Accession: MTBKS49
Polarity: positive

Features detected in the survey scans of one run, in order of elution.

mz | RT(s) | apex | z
703.289 | 836 | 8.9e1 | 1
399.246 | 836 | 4.7e1 | -
613.466 | 836 | 4.7e1 | -
851.408 | 836 | 4.4e1 | -
376.159 | 837 | 5.0e1 | -
307.213 | 837 | 4.2e1 | -
512.227 | 837 | 4.1e1 | -
672.278 | 837 | 1.2e2 | -
632.398 | 837 | 8.5e1 | -
558.381 | 837 | 7.1e1 | -
614.479 | 837 | 4.6e1 | -
435.271 | 837 | 4.2e1 | -
139.985 | 837 | 4.2e1 | -
635.404 | 838 | 7.0e1 | -
665.401 | 838 | 6.1e1 | -
805.482 | 838 | 5.9e1 | -
602.412 | 838 | 5.8e1 | -
733.389 | 838 | 5.4e1 | -
891.466 | 838 | 4.5e1 | -
182.959 | 838 | 9.1e1 | -
843.468 | 838 | 9.0e1 | -
794.422 | 838 | 5.0e1 | -
475.322 | 838 | 4.5e1 | -
557.375 | 839 | 1.8e2 | -
514.350 | 839 | 9.5e1 | -
738.464 | 839 | 7.8e1 | -
184.983 | 839 | 7.8e1 | -
810.519 | 839 | 6.7e1 | -
772.415 | 839 | 6.6e1 | -
497.296 | 839 | 6.4e1 | -
419.193 | 839 | 6.0e1 | -
641.277 | 839 | 5.1e1 | -
724.448 | 839 | 4.9e1 | -
821.457 | 839 | 4.8e1 | -
674.292 | 839 | 4.3e1 | -
648.393 | 839 | 4.2e1 | -
280.256 | 839 | 1.5e2 | 1
489.345 | 839 | 1.2e2 | -
787.473 | 839 | 8.2e1 | -
584.427 | 839 | 6.9e1 | -
641.436 | 839 | 6.0e1 | -
897.412 | 839 | 5.6e1 | -
896.512 | 839 | 5.0e1 | -
763.463 | 839 | 4.8e1 | -
838.511 | 839 | 4.8e1 | -
490.360 | 839 | 4.8e1 | -
626.441 | 839 | 4.5e1 | -
782.506 | 839 | 4.3e1 | -
381.237 | 839 | 4.2e1 | -
383.252 | 840 | 1.0e2 | -
825.456 | 840 | 8.2e1 | -
786.439 | 840 | 7.1e1 | -
785.465 | 840 | 6.9e1 | -
653.270 | 840 | 6.4e1 | -
658.475 | 840 | 5.9e1 | -
689.285 | 840 | 5.5e1 | -
964.518 | 840 | 5.4e1 | -
490.218 | 840 | 5.0e1 | -
624.280 | 840 | 4.9e1 | -
739.316 | 840 | 4.4e1 | -
816.923 | 840 | 4.3e1 | -
741.451 | 840 | 4.3e1 | -
705.266 | 840 | 4.2e1 | -
279.226 | 840 | 1.5e2 | -
1003.580 | 840 | 7.9e1 | -
844.433 | 840 | 7.3e1 | 1
632.400 | 840 | 6.3e1 | -
610.445 | 840 | 5.8e1 | 1
753.489 | 840 | 4.6e1 | -
923.496 | 840 | 4.4e1 | -
754.466 | 841 | 1.3e2 | -
789.484 | 841 | 7.9e1 | -
824.545 | 841 | 7.8e1 | 1
871.546 | 841 | 6.3e1 | -
805.502 | 841 | 5.1e1 | -
507.360 | 841 | 4.2e1 | -
716.402 | 841 | 9.6e1 | -
623.267 | 841 | 7.0e1 | -
958.558 | 841 | 6.7e1 | -
719.417 | 841 | 5.0e1 | -
773.410 | 842 | 6.0e1 | -
490.351 | 842 | 5.5e1 | -
905.505 | 842 | 5.4e1 | -
573.377 | 842 | 5.2e1 | -
587.375 | 842 | 5.1e1 | -
712.439 | 842 | 5.1e1 | -
443.320 | 842 | 4.4e1 | -
621.259 | 842 | 8.9e1 | -
737.321 | 842 | 7.5e1 | -
877.483 | 842 | 5.9e1 | -
798.507 | 842 | 4.9e1 | -
490.212 | 842 | 4.8e1 | 2
896.544 | 843 | 7.3e1 | -
844.413 | 843 | 7.2e1 | -
444.186 | 843 | 5.7e1 | -
646.404 | 843 | 4.8e1 | -
462.319 | 843 | 1.1e2 | -
824.424 | 843 | 9.4e1 | -
963.516 | 843 | 9.2e1 | -
651.398 | 843 | 8.2e1 | 1
